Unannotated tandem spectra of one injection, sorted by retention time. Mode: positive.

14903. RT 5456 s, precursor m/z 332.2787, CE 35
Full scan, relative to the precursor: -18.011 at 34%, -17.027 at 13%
(154.997,222) (237.160,133) (238.127,222) (261.178,211) (279.176,999) (283.114,343) (286.306,230) (297.095,277) (313.883,428) (315.116,714)

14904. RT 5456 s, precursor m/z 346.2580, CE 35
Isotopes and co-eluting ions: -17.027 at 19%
(130.989,236) (223.083,220) (253.121,157) (255.089,192) (256.969,178) (275.302,312) (293.262,158) (310.231,180) (328.051,676) (329.020,999)

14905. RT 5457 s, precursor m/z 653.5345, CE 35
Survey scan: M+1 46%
(323.281,63) (383.081,77) (431.454,51) (439.156,76) (455.525,72) (635.686,999)

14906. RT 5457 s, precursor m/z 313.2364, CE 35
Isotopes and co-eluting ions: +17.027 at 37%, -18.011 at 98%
(265.104,54) (272.793,103) (296.207,298) (297.134,999)

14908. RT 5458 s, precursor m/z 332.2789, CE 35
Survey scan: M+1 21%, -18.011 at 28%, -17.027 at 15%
(136.856,235) (140.977,239) (167.053,244) (241.070,351) (279.184,505) (283.343,322) (286.345,331) (301.093,343) (314.009,999) (315.213,697)

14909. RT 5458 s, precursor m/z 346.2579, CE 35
(152.940,120) (169.061,178) (193.141,115) (227.004,125) (261.185,205) (279.287,436) (297.235,132) (311.101,131) (328.209,999) (329.018,200)

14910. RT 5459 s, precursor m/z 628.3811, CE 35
(507.237,230) (557.604,41) (611.202,999)

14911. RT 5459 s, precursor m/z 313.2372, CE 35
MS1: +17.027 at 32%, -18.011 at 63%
(126.956,40) (140.911,58) (151.177,61) (159.080,53) (196.811,84) (253.173,76) (263.186,45) (295.178,999)

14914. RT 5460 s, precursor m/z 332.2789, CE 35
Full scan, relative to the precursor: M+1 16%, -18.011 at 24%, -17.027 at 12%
(151.165,165) (224.950,188) (244.787,195) (279.194,554) (282.971,151) (290.944,277) (297.077,160) (300.957,276) (314.298,999) (315.249,365)

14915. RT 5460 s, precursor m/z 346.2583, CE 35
(141.120,111) (151.124,128) (215.240,113) (279.268,551) (304.129,177) (304.828,107) (310.288,383) (327.022,148) (328.152,999) (329.264,234)

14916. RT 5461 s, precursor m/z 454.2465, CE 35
(201.199,117) (227.262,120) (259.260,100) (400.200,114) (400.921,150) (404.672,104) (408.221,205) (418.968,129) (436.057,999) (437.036,136)

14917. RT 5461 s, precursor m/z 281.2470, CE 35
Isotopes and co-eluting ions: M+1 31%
(96.875,92) (169.084,180) (183.063,155) (186.911,98) (205.153,71) (223.107,134) (235.292,97) (245.199,761) (250.131,139) (263.185,999)

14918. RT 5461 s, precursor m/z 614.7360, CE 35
(359.383,520) (448.879,511) (497.031,431) (543.692,623) (578.313,491) (579.249,321) (581.141,481) (582.846,410) (596.385,999) (597.543,633)

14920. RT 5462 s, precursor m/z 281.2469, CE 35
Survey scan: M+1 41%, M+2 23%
(150.975,66) (169.104,121) (183.096,131) (223.204,210) (225.168,52) (245.308,603) (248.855,53) (263.215,999) (264.950,259) (266.091,52)

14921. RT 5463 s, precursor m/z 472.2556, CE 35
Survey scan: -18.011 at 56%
(246.972,291) (288.929,182) (383.165,223) (405.348,225) (409.397,210) (422.995,315) (431.333,376) (436.892,398) (454.182,999) (454.908,324)

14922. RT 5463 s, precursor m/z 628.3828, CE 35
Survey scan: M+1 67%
(507.378,58) (611.233,999)

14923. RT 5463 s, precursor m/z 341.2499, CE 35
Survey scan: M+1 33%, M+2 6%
(293.165,43) (314.191,41) (323.264,436) (324.323,999)

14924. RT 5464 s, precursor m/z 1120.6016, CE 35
(463.473,805) (864.663,999) (889.909,688) (990.133,537) (1084.228,619) (1101.333,619) (1102.340,831)

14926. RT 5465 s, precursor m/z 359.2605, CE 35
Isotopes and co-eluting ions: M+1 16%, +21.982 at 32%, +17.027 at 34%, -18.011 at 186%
(247.254,68) (251.182,182) (341.305,999)

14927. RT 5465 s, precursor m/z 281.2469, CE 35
(135.071,112) (168.981,200) (182.990,194) (205.171,148) (223.255,109) (239.179,535) (245.310,971) (263.224,999) (265.200,460) (266.166,81)

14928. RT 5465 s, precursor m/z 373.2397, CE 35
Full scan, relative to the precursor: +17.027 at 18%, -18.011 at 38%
(266.025,95) (270.993,133) (279.220,443) (281.254,207) (297.298,71) (330.307,85) (341.174,96) (355.213,999) (356.314,193) (357.150,304)

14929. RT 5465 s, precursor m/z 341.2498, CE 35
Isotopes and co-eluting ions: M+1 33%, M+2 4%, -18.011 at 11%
(293.195,71) (305.288,51) (311.209,66) (324.338,999)

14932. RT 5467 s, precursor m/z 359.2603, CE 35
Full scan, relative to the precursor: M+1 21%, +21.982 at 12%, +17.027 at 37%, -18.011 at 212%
(251.258,236) (323.292,56) (341.335,999)

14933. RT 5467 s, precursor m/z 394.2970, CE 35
(192.998,280) (309.105,382) (312.106,281) (331.246,315) (341.395,999) (349.943,532) (359.223,446) (376.009,749) (379.364,300) (380.057,284)

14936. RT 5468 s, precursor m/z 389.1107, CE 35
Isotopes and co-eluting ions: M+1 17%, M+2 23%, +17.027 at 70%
(149.047,138) (281.163,127) (295.079,100) (296.937,999) (329.228,97) (340.306,99) (342.979,110) (352.673,151) (357.175,169) (371.335,541)

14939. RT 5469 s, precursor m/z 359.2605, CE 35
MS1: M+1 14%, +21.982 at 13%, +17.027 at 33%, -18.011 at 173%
(251.270,242) (265.228,138) (315.298,86) (323.302,47) (341.344,999)

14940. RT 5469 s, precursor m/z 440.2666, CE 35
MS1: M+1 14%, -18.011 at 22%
(160.930,97) (281.305,101) (339.346,74) (353.016,124) (357.210,86) (366.830,73) (403.221,110) (404.776,139) (421.235,116) (422.274,999)

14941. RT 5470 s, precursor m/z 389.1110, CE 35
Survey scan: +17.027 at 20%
(221.251,89) (226.253,124) (275.236,109) (281.179,129) (285.229,84) (296.977,999) (323.384,128) (370.309,488) (371.263,604) (372.404,304)

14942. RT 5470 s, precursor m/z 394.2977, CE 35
(175.030,396) (187.192,343) (225.208,322) (275.121,348) (341.321,419) (345.023,303) (363.391,500) (376.410,999) (377.032,311) (384.669,623)

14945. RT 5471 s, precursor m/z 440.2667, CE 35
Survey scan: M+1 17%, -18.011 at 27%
(201.153,209) (259.288,396) (277.273,368) (353.426,403) (357.212,271) (387.110,414) (404.292,210) (412.137,181) (421.895,999) (424.949,179)

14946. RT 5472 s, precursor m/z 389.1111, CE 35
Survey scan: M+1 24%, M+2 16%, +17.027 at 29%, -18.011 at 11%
(130.999,42) (153.106,46) (279.010,43) (281.204,129) (288.958,43) (297.073,999) (370.364,220) (371.000,515)

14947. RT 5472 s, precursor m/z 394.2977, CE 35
(310.218,239) (322.205,180) (326.405,399) (341.082,739) (341.713,193) (348.070,468) (353.229,204) (359.395,223) (376.290,999) (380.006,272)

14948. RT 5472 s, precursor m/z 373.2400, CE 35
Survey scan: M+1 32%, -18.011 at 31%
(197.074,45) (265.219,139) (271.185,50) (279.244,216) (281.265,135) (337.207,100) (355.258,999) (356.132,62) (357.144,710)

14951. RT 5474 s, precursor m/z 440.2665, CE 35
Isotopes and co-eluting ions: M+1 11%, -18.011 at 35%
(175.076,152) (221.174,96) (357.218,155) (380.707,105) (386.755,112) (391.351,87) (394.449,101) (405.002,202) (422.295,999) (423.919,103)

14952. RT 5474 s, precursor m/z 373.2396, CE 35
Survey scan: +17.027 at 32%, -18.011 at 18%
(206.982,79) (259.237,50) (271.233,42) (279.327,259) (281.126,116) (284.998,55) (311.301,44) (355.366,999) (357.049,641)

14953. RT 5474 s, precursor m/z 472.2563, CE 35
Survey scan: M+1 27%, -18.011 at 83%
(143.073,140) (219.142,182) (380.064,130) (423.333,139) (426.387,188) (431.288,176) (436.935,198) (453.446,162) (454.293,999) (455.213,144)

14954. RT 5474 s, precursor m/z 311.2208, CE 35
(155.117,52) (227.170,45) (253.154,109) (275.272,106) (293.122,999)

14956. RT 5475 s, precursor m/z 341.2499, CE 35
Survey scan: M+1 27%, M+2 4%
(301.179,68) (324.159,66) (325.268,999)

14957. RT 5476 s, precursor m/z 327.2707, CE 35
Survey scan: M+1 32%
(214.211,53) (228.112,69) (250.093,84) (279.203,126) (282.195,68) (292.277,66) (297.215,157) (310.167,999) (311.160,130)

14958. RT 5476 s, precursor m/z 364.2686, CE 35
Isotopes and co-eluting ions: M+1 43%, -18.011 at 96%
(104.895,277) (248.223,164) (293.199,170) (315.193,423) (323.225,231) (327.793,198) (328.880,644) (333.291,784) (346.004,999) (347.026,841)

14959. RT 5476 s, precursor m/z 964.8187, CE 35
(323.573,801) (458.140,999) (945.709,278)

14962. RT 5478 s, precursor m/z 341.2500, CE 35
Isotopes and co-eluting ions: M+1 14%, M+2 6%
(247.272,41) (305.353,48) (323.276,999)

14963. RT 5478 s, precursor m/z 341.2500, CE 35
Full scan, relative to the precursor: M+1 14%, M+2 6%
(249.078,48) (301.096,62) (307.290,42) (325.234,999)

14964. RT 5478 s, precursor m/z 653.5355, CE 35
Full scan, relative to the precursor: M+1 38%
(265.199,50) (389.367,48) (413.138,46) (460.548,68) (477.196,54) (593.843,84) (635.639,999) (636.638,40) (638.039,41)

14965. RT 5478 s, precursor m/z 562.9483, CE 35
(213.012,129) (327.055,152) (357.298,168) (471.000,432) (475.449,290) (497.490,148) (520.858,109) (527.337,353) (531.233,143) (544.876,999)

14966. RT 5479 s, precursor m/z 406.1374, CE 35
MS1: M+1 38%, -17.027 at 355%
(154.935,639) (278.952,517) (339.263,426) (346.315,300) (355.985,285) (357.109,548) (371.051,452) (375.257,432) (387.217,999) (388.344,620)

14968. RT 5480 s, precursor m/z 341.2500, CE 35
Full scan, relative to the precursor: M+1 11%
(305.290,57) (313.304,45) (323.272,999)

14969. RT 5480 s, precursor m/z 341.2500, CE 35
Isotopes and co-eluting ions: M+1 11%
(301.178,60) (307.251,81) (324.735,247) (325.400,999)

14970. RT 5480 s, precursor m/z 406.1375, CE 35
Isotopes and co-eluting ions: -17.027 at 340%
(181.029,418) (214.924,489) (293.310,344) (357.255,399) (363.299,418) (371.258,451) (375.135,999) (376.290,298) (387.478,544) (388.368,575)

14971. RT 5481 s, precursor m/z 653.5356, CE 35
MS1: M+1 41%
(425.399,44) (635.602,999)

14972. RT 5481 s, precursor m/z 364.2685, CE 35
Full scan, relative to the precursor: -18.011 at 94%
(199.159,217) (202.798,201) (235.203,485) (235.970,434) (319.720,397) (323.230,241) (328.717,229) (346.127,999) (347.196,555) (355.802,498)

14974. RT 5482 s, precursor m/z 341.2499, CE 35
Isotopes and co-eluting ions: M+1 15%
(305.201,45) (323.272,999)

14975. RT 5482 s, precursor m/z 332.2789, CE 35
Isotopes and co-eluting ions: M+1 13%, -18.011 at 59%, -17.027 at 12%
(130.977,236) (185.054,276) (237.082,179) (241.170,232) (252.727,192) (279.312,999) (283.335,149) (297.078,486) (301.068,211) (314.327,954)

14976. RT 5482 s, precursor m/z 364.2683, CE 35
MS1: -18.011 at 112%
(136.870,269) (246.990,133) (248.213,207) (250.146,172) (274.229,197) (297.204,256) (310.351,203) (346.084,999) (347.077,421) (349.932,209)

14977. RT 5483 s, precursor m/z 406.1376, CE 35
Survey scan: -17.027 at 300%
(213.264,346) (315.283,209) (339.083,344) (355.212,282) (357.163,833) (365.237,311) (370.199,359) (375.288,443) (387.029,507) (388.436,999)

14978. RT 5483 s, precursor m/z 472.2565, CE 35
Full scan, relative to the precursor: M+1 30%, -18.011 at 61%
(358.264,216) (402.809,182) (423.305,541) (426.047,384) (427.401,186) (430.846,437) (436.536,446) (453.409,585) (454.189,999) (455.287,263)

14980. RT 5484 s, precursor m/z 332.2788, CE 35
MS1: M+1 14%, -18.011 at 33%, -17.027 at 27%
(151.054,721) (165.032,999) (195.241,759) (199.225,678) (225.018,320) (261.125,683) (274.272,508) (283.045,358) (314.334,602) (315.052,761)

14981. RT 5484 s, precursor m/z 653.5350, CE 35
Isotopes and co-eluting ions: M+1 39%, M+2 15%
(323.294,47) (387.284,43) (429.384,43) (599.594,54) (617.408,86) (634.925,79) (635.704,999)

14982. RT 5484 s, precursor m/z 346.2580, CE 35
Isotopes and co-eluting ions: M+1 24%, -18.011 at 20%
(141.078,157) (171.175,107) (227.212,173) (237.093,110) (279.306,608) (310.187,470) (311.117,141) (314.712,117) (328.073,999) (329.144,469)

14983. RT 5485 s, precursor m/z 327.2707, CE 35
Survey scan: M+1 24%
(213.192,53) (228.226,60) (250.287,41) (292.757,42) (297.192,186) (310.209,999) (311.206,74)

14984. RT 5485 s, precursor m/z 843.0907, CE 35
(349.921,723) (431.473,625) (505.226,544) (579.143,999) (605.124,637) (619.549,921) (636.691,696) (642.365,453) (807.305,533) (825.693,466)

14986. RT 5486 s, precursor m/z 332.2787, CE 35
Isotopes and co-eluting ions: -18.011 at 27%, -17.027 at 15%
(168.874,204) (183.021,241) (195.145,226) (269.026,189) (287.080,224) (294.167,163) (297.325,281) (301.053,270) (313.818,999) (315.056,492)

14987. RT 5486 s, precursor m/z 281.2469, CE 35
(135.121,75) (169.008,199) (183.074,120) (205.077,122) (223.281,110) (239.254,332) (245.195,668) (263.182,999) (265.031,412) (266.147,88)

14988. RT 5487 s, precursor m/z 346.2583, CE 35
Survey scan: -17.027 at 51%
(166.994,176) (181.109,128) (183.066,161) (197.127,138) (227.116,136) (238.187,140) (279.274,556) (310.063,529) (327.246,129) (328.283,999)

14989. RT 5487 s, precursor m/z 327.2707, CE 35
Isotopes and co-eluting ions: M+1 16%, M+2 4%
(250.277,57) (279.158,169) (292.213,47) (297.067,107) (310.151,999)

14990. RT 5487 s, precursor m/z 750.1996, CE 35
(310.094,498) (329.255,870) (385.715,714) (398.307,329) (504.388,255) (543.161,689) (558.396,999) (583.732,521) (731.464,634) (741.974,760)

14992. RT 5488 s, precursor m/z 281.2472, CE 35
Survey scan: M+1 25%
(168.975,278) (182.912,157) (205.126,103) (223.226,209) (235.187,113) (239.265,542) (245.253,593) (262.707,95) (263.319,999) (265.038,527)

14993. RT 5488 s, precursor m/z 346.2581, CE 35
(168.949,81) (209.128,90) (225.118,110) (261.074,80) (293.296,151) (304.752,138) (310.253,266) (315.172,95) (328.184,999) (328.981,223)

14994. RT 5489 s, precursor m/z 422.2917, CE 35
(253.221,285) (261.177,260) (265.283,951) (279.199,420) (337.313,926) (338.994,314) (355.365,597) (372.895,737) (387.205,313) (404.137,999)

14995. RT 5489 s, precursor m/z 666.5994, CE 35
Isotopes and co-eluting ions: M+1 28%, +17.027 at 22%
(552.763,457) (585.008,517) (620.144,553) (630.383,999) (631.080,710) (639.410,926) (648.102,380) (649.370,773) (651.684,547) (652.740,674)

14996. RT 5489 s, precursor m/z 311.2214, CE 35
(253.262,48) (275.209,169) (293.175,999)

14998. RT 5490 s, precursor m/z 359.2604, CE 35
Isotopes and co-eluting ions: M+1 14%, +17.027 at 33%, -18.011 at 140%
(251.278,332) (265.302,75) (341.329,999)

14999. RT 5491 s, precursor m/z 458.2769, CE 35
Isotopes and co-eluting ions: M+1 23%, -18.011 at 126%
(171.165,104) (233.138,115) (281.196,97) (399.719,224) (409.355,691) (415.223,109) (427.294,215) (429.848,90) (440.398,999) (441.386,414)

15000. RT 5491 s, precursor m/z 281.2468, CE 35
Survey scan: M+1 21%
(94.974,125) (169.134,205) (205.185,84) (223.231,128) (235.262,101) (239.190,411) (245.205,848) (250.200,94) (263.228,999) (265.008,318)

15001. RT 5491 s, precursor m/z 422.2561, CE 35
(146.993,136) (173.110,148) (265.145,381) (327.192,237) (330.326,205) (355.381,486) (373.008,331) (386.718,469) (404.161,999) (404.904,163)

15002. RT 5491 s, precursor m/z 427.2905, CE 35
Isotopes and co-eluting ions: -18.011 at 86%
(184.993,102) (269.100,88) (289.105,94) (297.260,70) (315.050,79) (339.129,110) (340.129,68) (342.240,77) (391.197,105) (409.208,999)

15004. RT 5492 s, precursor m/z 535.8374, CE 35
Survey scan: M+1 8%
(322.226,50) (342.914,69) (399.131,50) (475.720,82) (489.711,88) (505.241,999) (517.415,158) (518.321,107) (518.934,59)

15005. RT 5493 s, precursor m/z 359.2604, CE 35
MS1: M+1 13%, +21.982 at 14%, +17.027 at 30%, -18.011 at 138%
(247.229,75) (251.276,233) (265.220,108) (341.280,999)

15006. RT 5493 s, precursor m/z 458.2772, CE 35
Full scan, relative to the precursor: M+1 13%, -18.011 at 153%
(209.083,80) (251.140,75) (315.132,123) (345.238,73) (353.342,71) (391.195,71) (417.120,119) (422.169,102) (440.162,999) (441.386,217)

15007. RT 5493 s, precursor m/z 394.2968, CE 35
(127.110,306) (271.085,215) (322.995,390) (327.336,245) (344.919,330) (359.019,333) (364.296,389) (375.960,999) (377.064,962) (388.180,501)

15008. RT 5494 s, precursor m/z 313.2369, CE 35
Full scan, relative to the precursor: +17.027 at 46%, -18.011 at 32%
(199.187,63) (225.022,106) (295.212,999)

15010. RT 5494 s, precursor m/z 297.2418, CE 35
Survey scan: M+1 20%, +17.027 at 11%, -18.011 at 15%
(153.059,52) (197.034,54) (211.142,40) (221.219,72) (237.227,95) (239.039,71) (279.214,999)

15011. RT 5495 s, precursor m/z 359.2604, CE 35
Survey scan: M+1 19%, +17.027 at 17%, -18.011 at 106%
(251.187,323) (265.232,148) (315.389,45) (341.367,999)

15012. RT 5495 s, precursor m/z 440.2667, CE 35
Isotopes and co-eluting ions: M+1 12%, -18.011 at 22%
(151.012,91) (277.227,164) (282.269,93) (295.347,183) (346.395,87) (356.394,100) (386.959,99) (409.133,97) (422.073,999) (423.152,100)

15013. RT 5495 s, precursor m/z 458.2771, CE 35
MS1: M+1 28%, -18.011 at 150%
(363.311,222) (399.181,215) (409.282,198) (412.203,234) (417.128,168) (422.282,162) (427.064,150) (434.874,238) (439.705,781) (440.501,999)

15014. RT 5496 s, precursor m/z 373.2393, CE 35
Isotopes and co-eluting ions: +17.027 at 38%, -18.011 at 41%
(261.166,102) (279.333,297) (280.968,101) (310.043,45) (313.334,47) (336.377,97) (337.392,113) (339.308,40) (355.358,999) (357.413,45)

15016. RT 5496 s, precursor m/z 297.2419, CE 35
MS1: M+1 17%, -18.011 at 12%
(197.042,97) (221.199,41) (237.172,115) (239.210,114) (279.160,999)

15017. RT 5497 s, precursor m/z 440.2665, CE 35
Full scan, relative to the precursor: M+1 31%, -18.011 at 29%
(187.094,92) (262.949,141) (266.173,112) (281.039,89) (357.165,87) (387.025,266) (404.947,430) (409.089,195) (422.101,999) (423.166,247)

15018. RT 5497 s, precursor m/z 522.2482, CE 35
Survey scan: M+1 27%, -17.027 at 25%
(179.019,47) (398.975,101) (476.221,65) (503.595,50) (505.142,999)

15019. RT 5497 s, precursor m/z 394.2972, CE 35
(135.086,219) (190.858,557) (219.079,196) (226.231,242) (255.164,289) (308.136,404) (312.783,306) (345.309,198) (376.119,999) (377.197,579)

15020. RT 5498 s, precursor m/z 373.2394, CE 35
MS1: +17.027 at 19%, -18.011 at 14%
(281.273,128) (328.871,56) (332.258,79) (355.108,999) (364.366,51)

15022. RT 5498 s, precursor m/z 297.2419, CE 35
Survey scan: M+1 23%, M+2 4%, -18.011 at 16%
(197.091,76) (221.227,44) (237.236,110) (239.052,92) (279.147,999)

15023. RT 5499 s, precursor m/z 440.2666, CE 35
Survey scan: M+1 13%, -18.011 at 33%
(255.013,168) (333.308,180) (337.103,196) (355.067,297) (356.013,210) (386.997,319) (396.063,212) (405.117,380) (422.283,999) (423.370,502)

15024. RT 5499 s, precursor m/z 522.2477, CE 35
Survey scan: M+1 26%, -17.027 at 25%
(504.596,154) (505.232,999)

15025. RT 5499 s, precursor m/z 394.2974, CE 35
(125.161,234) (137.068,398) (190.769,292) (258.953,380) (277.826,259) (294.149,237) (309.183,424) (375.218,344) (376.263,999) (377.342,969)

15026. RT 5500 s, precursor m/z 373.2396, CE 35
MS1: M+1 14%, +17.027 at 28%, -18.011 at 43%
(173.111,62) (237.073,44) (279.221,128) (281.226,49) (336.340,65) (337.267,198) (354.317,239) (355.240,999) (356.315,82)

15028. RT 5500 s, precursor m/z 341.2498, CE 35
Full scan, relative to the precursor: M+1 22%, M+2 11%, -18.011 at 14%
(137.054,66) (168.136,61) (171.106,67) (198.951,57) (247.262,44) (249.314,54) (301.251,53) (324.750,236) (325.383,999)

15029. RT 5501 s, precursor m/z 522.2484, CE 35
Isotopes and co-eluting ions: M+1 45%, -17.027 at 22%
(505.096,999)

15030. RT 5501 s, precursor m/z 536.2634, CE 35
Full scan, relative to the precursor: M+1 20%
(265.229,47) (385.211,125) (399.182,51) (505.196,999)

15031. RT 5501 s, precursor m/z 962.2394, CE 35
(273.832,726) (372.769,999) (707.388,590) (735.778,224) (886.676,309)

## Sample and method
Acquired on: LTQ-FT (Thermo Fisher Scientific)
Run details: blank or medium control
Title: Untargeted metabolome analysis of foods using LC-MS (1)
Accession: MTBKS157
